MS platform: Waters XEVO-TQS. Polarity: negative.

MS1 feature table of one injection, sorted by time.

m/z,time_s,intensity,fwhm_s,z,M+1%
299.034,57,4.2e6,70,-,-
298.458,57,4.0e6,22,-,-
298.522,57,3.9e6,25,-,-
215.170,59,1.3e7,83,-,-
223.685,59,1.1e7,43,-,-
221.828,59,8.5e6,27,-,-
207.552,59,7.8e6,30,-,-
207.680,59,7.5e6,46,-,-
208.000,59,7.1e6,51,-,-
225.669,59,6.7e6,41,-,-
225.477,59,5.9e6,38,-,-
225.989,59,5.7e6,46,-,-
225.541,59,5.2e6,35,-,-
303.964,59,5.2e6,33,-,-
224.133,59,4.7e6,25,-,-
221.316,59,4.3e6,41,-,-
223.621,62,1.1e7,38,-,-
223.941,62,9.6e6,43,-,-
223.557,62,9.1e6,41,-,-
221.700,62,8.4e6,43,-,-
213.185,62,8.4e6,51,-,-
223.301,62,8.3e6,51,-,-
221.636,62,8.2e6,41,-,-
221.956,62,7.4e6,43,-,-
214.210,62,7.1e6,62,-,-
208.064,62,6.6e6,54,-,-
223.237,62,5.5e6,33,-,-
225.861,62,5.4e6,41,-,-
222.084,62,4.6e6,38,-,-
478.339,64,9.2e6,66,-,-
451.326,64,4.0e6,66,-,-
451.454,67,3.2e6,42,-,-
284.630,67,2.9e6,34,-,-
478.531,70,7.3e6,63,-,-
151.341,70,4.6e6,75,-,-
477.699,70,4.1e6,66,-,-
226.117,72,4.4e6,18,-,-
450.750,72,4.4e6,55,-,-
478.723,72,3.8e6,47,-,-
127.845,72,3.2e6,68,-,-
479.427,72,2.6e6,47,-,-
450.045,75,9.9e6,63,-,-
180.087,75,2.6e6,21,-,-
135.975,78,4.3e6,11,-,-
141.417,78,4.2e6,53,-,-
336.932,78,3.7e6,42,-,-
364.971,80,4.6e6,42,-,-
479.043,80,3.1e6,29,-,-
217.795,80,2.2e6,24,-,-
449.981,83,8.4e6,63,-,-
478.083,83,6.0e6,63,-,-
326.049,83,4.4e6,47,-,-
451.390,83,4.1e6,55,-,-
479.299,83,3.4e6,45,-,-
305.244,83,2.9e6,13,-,-
450.173,85,9.6e6,61,-,-
450.494,85,8.4e6,61,-,-
178.486,85,5.1e6,75,-,-
450.814,85,4.5e6,53,-,-
201.086,85,4.2e6,13,-,-
127.973,85,3.6e6,83,-,-
127.909,85,3.2e6,58,-,-
449.597,85,3.0e6,45,-,-
450.109,88,1.0e7,66,-,-
449.917,88,1.0e7,55,-,-
450.366,88,9.0e6,63,-,-
478.147,88,7.9e6,66,-,-
123.299,88,3.9e6,45,-,-
201.214,88,3.9e6,13,-,-
364.843,88,3.7e6,42,-,-
62.219,88,3.5e6,34,-,-
478.211,91,7.3e6,63,-,-
450.622,91,5.8e6,61,-,-
450.878,91,4.6e6,53,-,-
61.835,91,4.3e6,34,-,-
451.134,91,4.1e6,53,-,-
117.345,91,3.3e6,29,-,-
299.098,91,2.7e6,24,-,-
298.778,91,2.6e6,24,-,-
281.045,91,2.4e6,18,-,-
178.806,93,1.2e7,78,-,-
146.731,93,6.6e6,21,-,-
477.891,93,6.2e6,58,-,-
311.774,93,5.0e6,34,-,-
451.070,93,4.0e6,53,-,-
298.650,93,3.3e6,26,-,-
61.515,93,3.1e6,21,-,-
337.252,93,3.0e6,24,-,-
128.037,93,3.0e6,47,-,-
140.393,93,2.5e6,29,-,-
179.511,93,2.2e6,24,-,-
151.213,96,8.6e6,72,-,-
449.853,96,8.1e6,63,-,-
478.019,96,7.7e6,68,-,-
477.955,96,7.5e6,63,-,-
478.275,96,7.2e6,68,-,-
478.403,96,6.8e6,63,-,-
450.686,96,5.3e6,53,-,-
451.006,96,4.1e6,53,-,-
61.643,96,3.9e6,34,-,-
146.411,96,2.6e6,21,-,-
337.060,99,3.1e6,29,-,-
336.996,99,3.0e6,34,-,-
303.579,99,3.0e6,24,-,-
478.787,99,2.9e6,26,-,-
365.163,99,2.6e6,34,-,-
298.970,99,2.6e6,32,-,-
217.923,99,2.1e6,21,-,-
336.868,101,3.0e6,21,-,-
450.237,104,9.6e6,63,-,-
450.302,104,9.0e6,63,-,-
450.558,104,8.9e6,58,-,-
325.985,104,5.4e6,18,-,-
337.188,104,4.0e6,40,-,-
478.659,104,3.5e6,55,-,-
478.915,104,3.1e6,50,-,-
365.355,104,3.0e6,37,-,-
339.813,104,2.7e6,16,-,-
314.910,104,2.7e6,16,-,-
365.035,104,2.7e6,26,-,-
450.430,107,9.9e6,66,-,-
478.467,107,6.4e6,55,-,-
449.661,107,6.0e6,66,-,-
477.827,107,5.5e6,66,-,-
340.133,107,2.8e6,29,-,-
61.579,109,3.7e6,18,-,-
339.941,109,2.7e6,21,-,-
365.099,109,2.6e6,47,-,-
207.424,109,2.5e6,13,-,-
325.921,112,3.4e6,61,-,-
296.538,112,3.3e6,18,-,-
339.621,112,2.9e6,42,-,-
223.172,112,2.8e6,40,-,-
314.334,112,2.5e6,16,-,-
477.763,114,5.5e6,18,-,-
127.781,114,3.3e6,50,-,-
127.717,114,3.3e6,40,-,-
221.572,117,7.3e6,24,-,-
201.214,117,4.0e6,18,-,-
199.741,120,1.4e7,11,-,-
182.840,120,1.3e7,8,-,-
183.032,120,1.2e7,8,-,-
182.904,120,1.2e7,8,-,-
195.260,120,1.2e7,11,-,-
182.776,120,1.1e7,8,-,-
221.700,120,9.3e6,16,-,-
182.391,120,9.1e6,8,-,-
225.925,120,7.3e6,21,-,-
225.861,120,7.0e6,13,-,-
162.545,120,6.8e6,13,-,-
195.196,120,6.3e6,8,-,-
162.737,120,6.2e6,16,-,-
225.733,120,6.1e6,16,-,-
162.417,120,4.8e6,13,-,-
162.481,120,4.2e6,16,-,-
225.285,120,2.5e6,18,-,-
227.270,120,2.2e6,21,-,-
134.503,122,1.3e7,21,-,-
223.877,122,1.2e7,21,-,-
135.143,122,1.1e7,16,-,-
223.749,122,1.1e7,16,-,-
223.941,122,1.1e7,18,-,-
223.429,122,1.1e7,18,-,-
224.005,122,1.1e7,18,-,-
223.557,122,9.7e6,21,-,-
224.069,122,9.2e6,18,-,-
223.365,122,8.9e6,24,-,-
160.496,122,8.7e6,13,-,-
221.636,122,7.8e6,16,-,-
160.880,122,7.5e6,13,-,-
160.752,122,7.1e6,13,-,-
225.669,122,7.1e6,16,-,-
136.872,122,6.8e6,16,-,-
225.797,122,6.6e6,16,-,-
137.000,122,6.4e6,24,-,-
226.053,122,6.2e6,16,-,-
160.688,122,6.2e6,13,-,-
136.744,122,6.1e6,16,-,-
134.311,122,6.1e6,11,-,-
225.605,122,6.0e6,13,-,-
224.133,122,5.9e6,21,-,-
161.008,122,5.9e6,16,-,-
136.808,122,5.9e6,18,-,-
222.084,122,5.6e6,26,-,-
162.609,122,5.4e6,13,-,-
162.865,122,5.3e6,16,-,-
136.680,122,5.3e6,11,-,-
225.413,122,5.0e6,29,-,-
163.057,122,4.7e6,16,-,-
185.016,122,4.2e6,11,-,-
225.349,122,4.2e6,29,-,-
225.541,122,4.2e6,37,-,-
221.316,122,3.4e6,32,-,-
326.433,122,3.3e6,55,-,-
160.304,122,3.0e6,29,-,-
223.493,125,1.2e7,21,-,-
160.944,125,8.4e6,16,-,-
160.816,125,7.4e6,16,-,-
162.929,125,7.3e6,16,-,-
161.072,125,6.0e6,16,-,-
160.432,125,5.6e6,11,-,-
162.993,125,5.1e6,21,-,-
163.121,125,5.0e6,18,-,-
136.936,125,5.0e6,16,-,-
137.128,125,3.7e6,11,-,-
132.518,128,1.3e7,11,-,-
132.582,128,1.2e7,13,-,-
132.902,128,1.2e7,16,-,-
132.646,128,1.2e7,13,-,-
132.966,128,8.9e6,26,-,-
132.390,128,8.6e6,11,-,-
133.094,128,8.6e6,21,-,-
132.454,128,7.6e6,13,-,-
133.030,128,7.6e6,29,-,-
135.207,128,7.1e6,13,-,-
133.158,128,5.3e6,29,-,-
161.136,128,4.4e6,21,-,-
257.679,128,3.0e6,11,-,-
134.375,130,8.4e6,18,-,-
92.823,130,2.5e6,18,-,-
403.828,130,2.1e6,11,-,-
134.439,133,9.1e6,24,-,-
401.907,133,2.1e6,13,-,-
92.759,133,1.9e6,13,-,-
95.128,133,1.8e6,13,-,-
430.201,133,1.8e6,13,-,-
402.227,136,2.3e6,13,-,-
403.764,136,2.0e6,13,-,-
401.971,136,2.0e6,16,-,-
429.817,136,1.5e6,11,-,-
429.753,138,2.4e6,11,-,-
430.329,138,2.1e6,16,-,-
401.779,138,2.0e6,13,-,-
430.137,138,1.7e6,11,-,-
404.020,141,2.4e6,16,-,-
402.099,141,2.2e6,13,-,-
402.548,141,2.1e6,16,-,-
92.888,141,1.5e6,11,-,-
432.250,141,1.4e6,13,-,-
162.673,146,6.6e6,11,-,-
199.229,146,6.0e6,16,-,-
160.624,146,5.9e6,16,-,-
160.816,146,5.7e6,13,-,-
160.560,146,5.6e6,40,-,-
160.944,146,5.2e6,21,-,-
160.432,146,4.8e6,16,-,-
221.380,146,4.4e6,47,-,-
162.481,146,4.1e6,18,-,-
162.609,146,3.9e6,13,-,-
162.865,146,3.9e6,18,-,-
162.417,146,3.8e6,16,-,-
339.685,146,2.6e6,26,-,-
339.621,146,2.2e6,37,-,-
199.805,149,1.4e7,13,-,-
123.683,149,1.3e7,58,-,-
199.869,149,1.3e7,11,-,-
199.933,149,1.2e7,16,-,-
199.997,149,1.2e7,13,-,-
199.677,149,1.2e7,13,-,-
197.244,149,1.2e7,13,-,-
199.613,149,1.2e7,13,-,-
199.549,149,1.1e7,13,-,-
199.741,149,1.1e7,16,-,-
199.357,149,1.1e7,13,-,-
199.485,149,1.0e7,13,-,-
195.324,149,1.0e7,13,-,-
199.421,149,9.9e6,13,-,-
195.260,149,9.8e6,13,-,-
198.141,149,9.6e6,16,-,-
179.190,149,8.7e6,100,-,-
200.061,149,8.7e6,13,-,-
221.700,149,7.0e6,24,-,-
199.293,149,6.9e6,16,-,-
179.318,149,6.9e6,126,-,-
221.636,149,6.8e6,21,-,-
212.225,149,6.6e6,11,-,-
221.956,149,6.2e6,34,-,-
255.758,149,5.4e6,21,-,-
221.444,149,5.1e6,32,-,-
150.829,149,4.9e6,121,-,-
197.180,149,4.8e6,13,-,-
210.945,149,4.2e6,13,-,-
195.196,149,4.2e6,11,-,-
199.165,149,4.1e6,16,-,-
201.854,149,3.9e6,13,-,-
201.342,149,3.5e6,18,-,-
201.790,149,3.2e6,11,-,-
123.939,151,1.4e7,58,-,-
124.131,151,1.4e7,53,-,-
125.924,151,1.2e7,58,-,-
196.092,151,1.2e7,13,-,-
126.052,151,1.2e7,55,-,-
223.941,151,1.1e7,24,-,-
125.668,151,1.1e7,55,-,-
125.988,151,1.1e7,58,-,-
126.116,151,9.8e6,53,-,-
124.195,151,9.0e6,47,-,-
311.070,151,8.6e6,92,-,-
116.448,151,8.2e6,124,-,-
125.412,151,7.5e6,53,-,-
221.572,151,6.1e6,24,-,-
223.365,151,5.9e6,42,-,-
198.205,151,5.1e6,16,-,-
255.950,151,5.1e6,26,-,-
255.822,151,4.8e6,21,-,-
256.078,151,4.6e6,26,-,-
224.133,151,4.4e6,29,-,-
255.694,151,4.2e6,24,-,-
201.406,151,3.5e6,13,-,-
339.557,151,2.4e6,21,-,-
123.811,154,1.3e7,58,-,-
123.491,154,1.3e7,53,-,-
125.860,154,1.2e7,53,-,-
178.806,154,1.1e7,92,-,-
125.604,154,9.8e6,55,-,-
255.566,154,8.5e6,37,-,-
223.749,154,8.2e6,42,-,-
450.045,154,7.5e6,32,-,-
178.614,154,7.3e6,42,-,-
221.764,154,6.2e6,26,-,-
283.798,154,5.8e6,40,-,-
151.085,154,5.7e6,55,-,-
225.733,154,5.6e6,21,-,-
284.310,154,4.9e6,34,-,-
225.989,154,4.2e6,32,-,-
151.341,154,3.2e6,66,-,-
223.172,154,2.1e6,21,-,-
123.747,157,1.3e7,58,-,-
141.225,157,1.2e7,55,-,-
123.555,157,1.2e7,55,-,-
179.126,157,1.1e7,108,-,-
224.005,157,1.1e7,21,-,-
125.732,157,1.0e7,53,-,-
223.685,157,9.1e6,21,-,-
223.493,157,8.7e6,24,-,-
178.742,157,8.7e6,126,-,-
224.069,157,8.4e6,21,-,-
126.180,157,7.7e6,53,-,-
225.541,157,7.5e6,18,-,-
222.020,157,7.3e6,21,-,-
221.828,157,7.0e6,34,-,-
225.797,157,6.7e6,42,-,-
221.508,157,6.6e6,24,-,-
221.892,157,6.6e6,32,-,-
226.053,157,6.5e6,16,-,-
225.669,157,6.3e6,34,-,-
225.477,157,6.1e6,24,-,-
124.259,157,6.0e6,37,-,-
284.054,157,6.0e6,37,-,-
126.244,157,5.7e6,58,-,-
283.734,157,5.7e6,26,-,-
225.861,157,5.5e6,32,-,-
225.413,157,5.4e6,18,-,-
478.019,157,4.9e6,47,-,-
222.084,157,4.7e6,26,-,-
225.925,157,4.6e6,34,-,-
225.349,157,4.5e6,21,-,-
221.316,157,3.9e6,34,-,-
221.252,157,3.3e6,37,-,-
225.285,157,3.0e6,37,-,-
222.148,157,3.0e6,24,-,-
451.326,157,2.6e6,26,-,-
225.221,157,2.2e6,16,-,-
125.796,159,1.2e7,58,-,-
223.813,159,1.1e7,24,-,-
223.429,159,1.0e7,21,-,-
223.621,159,9.8e6,24,-,-
178.870,159,9.5e6,126,-,-
223.557,159,8.9e6,21,-,-
223.877,159,8.7e6,29,-,-
223.301,159,7.9e6,24,-,-
178.678,159,7.5e6,119,-,-
283.990,159,5.5e6,24,-,-
151.021,159,5.1e6,126,-,-
223.237,159,4.9e6,42,-,-
225.605,159,4.8e6,24,-,-
125.348,159,4.7e6,55,-,-
150.765,159,4.6e6,92,-,-
226.117,159,3.3e6,29,-,-
124.003,162,1.4e7,55,-,-
282.646,162,1.1e7,92,-,-
125.540,162,9.2e6,58,-,-
123.427,162,9.0e6,55,-,-
125.476,162,9.0e6,58,-,-
150.893,162,6.8e6,95,-,-
150.701,162,6.3e6,76,-,-
151.213,162,5.6e6,47,-,-
478.275,162,5.1e6,45,-,-
178.486,162,3.9e6,121,-,-
116.640,165,1.3e7,124,-,-
178.934,165,1.1e7,103,-,-
179.062,165,1.1e7,126,-,-
123.363,165,6.1e6,53,-,-
312.478,165,4.5e6,79,-,-
314.782,165,3.8e6,40,-,-
312.926,165,3.5e6,42,-,-
314.526,165,3.3e6,63,-,-
450.878,165,3.0e6,24,-,-
147.179,165,2.5e6,55,-,-
314.462,165,2.1e6,26,-,-
